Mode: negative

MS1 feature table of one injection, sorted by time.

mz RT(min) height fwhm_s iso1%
910.974 0.97 2.3e1 3 -
492.995 0.98 3.0e1 7 -
245.043 0.99 2.9e1 3 -
162.940 0.99 1.9e1 2 -
564.873 0.99 1.8e1 3 -
461.008 0.99 1.8e1 3 -
112.986 0.99 1.2e1 3 -
648.905 1.00 2.7e1 4 -
103.920 1.00 1.4e1 3 -
497.972 1.01 2.2e1 6 -
785.826 1.01 2.2e1 4 -
738.927 1.01 2.2e1 3 -
700.965 1.01 2.1e1 3 -
514.968 1.01 1.6e1 5 -
116.934 1.01 1.0e1 6 -
763.841 1.01 1.5e1 4 -
343.113 1.01 1.1e1 4 -
648.891 1.02 1.4e1 5 -
1017.995 1.03 9.1e0 4 -
380.048 1.04 3.2e1 4 -
384.778 1.04 2.6e1 5 -
274.996 1.05 1.4e1 4 -
286.803 1.06 2.3e1 5 -
618.972 1.06 1.8e1 6 -
620.946 1.06 9.6e0 5 -
964.909 1.06 9.1e0 4 -
145.019 1.06 5.1e0 5 -
142.997 1.07 3.2e1 3 -
775.051 1.07 2.5e1 2 -
548.026 1.07 1.3e1 4 -
346.820 1.08 2.6e1 6 -
567.044 1.08 2.2e1 4 -
380.041 1.08 2.1e1 5 -
183.016 1.08 1.6e1 6 -
497.952 1.08 1.5e1 5 -
617.959 1.09 2.2e1 5 -
173.009 1.09 1.3e1 7 -
134.024 1.09 7.1e0 4 -
530.917 1.09 7.1e0 3 -
230.851 1.10 2.1e1 4 -
495.990 1.10 1.9e1 3 -
568.061 1.10 7.1e0 5 -
186.857 1.11 9.1e0 4 -
366.789 1.11 8.1e0 3 -
152.901 1.12 3.2e1 6 -
132.869 1.12 1.4e1 9 -
179.053 1.12 1.0e1 4 -
188.860 1.12 6.1e0 7 -
384.774 1.12 1.3e1 3 -
592.024 1.12 6.1e0 4 -
247.844 1.13 3.1e1 3 -
337.078 1.13 1.0e1 4 -
325.902 1.15 1.3e1 4 -
145.010 1.16 6.1e0 5 -
152.897 1.17 2.6e1 15 -
643.165 1.17 2.1e1 5 -
566.040 1.18 2.5e1 3 -
286.800 1.18 1.2e1 7 -
116.930 1.19 1.5e1 5 -
473.149 1.19 6.1e0 3 -
294.962 1.19 5.1e0 3 -
142.996 1.20 3.1e1 7 -
323.881 1.20 2.1e1 3 -
134.864 1.20 1.4e1 3 -
261.078 1.20 7.1e0 3 -
112.989 1.21 1.4e1 13 -
136.859 1.21 3.0e0 4 -
143.000 1.22 2.8e1 4 -
186.939 1.23 5.1e0 3 -
131.081 1.23 5.1e0 4 -
250.945 1.23 4.9e0 4 -
167.012 1.23 4.1e0 3 -
186.867 1.24 9.5e0 5 -
168.879 1.25 8.1e0 5 -
200.947 1.25 8.1e0 4 -
549.026 1.25 6.1e0 3 -
247.844 1.27 2.3e1 3 -
103.923 1.27 1.1e1 8 -
248.851 1.27 7.0e0 4 -
117.927 1.27 3.0e0 4 -
306.079 1.28 1.4e1 4 -
541.967 1.28 1.2e1 4 -
407.000 1.28 1.1e1 3 -
226.875 1.28 9.6e0 5 -
186.856 1.28 9.1e0 3 -
159.897 1.28 5.1e0 4 -
492.950 1.29 1.3e1 3 -
116.934 1.29 1.2e1 4 -
342.104 1.29 6.1e0 4 -
561.897 1.29 5.3e0 4 -
101.023 1.30 4.1e0 3 -
187.070 1.31 1.3e1 3 -
183.012 1.31 1.0e1 5 -
127.051 1.32 1.0e1 3 -
438.020 1.33 2.2e1 5 -
162.891 1.34 7.1e0 8 -
315.001 1.36 1.9e1 4 -
602.996 1.37 6.8e0 5 -
331.049 1.38 4.1e0 4 -
152.903 1.39 1.9e1 3 -
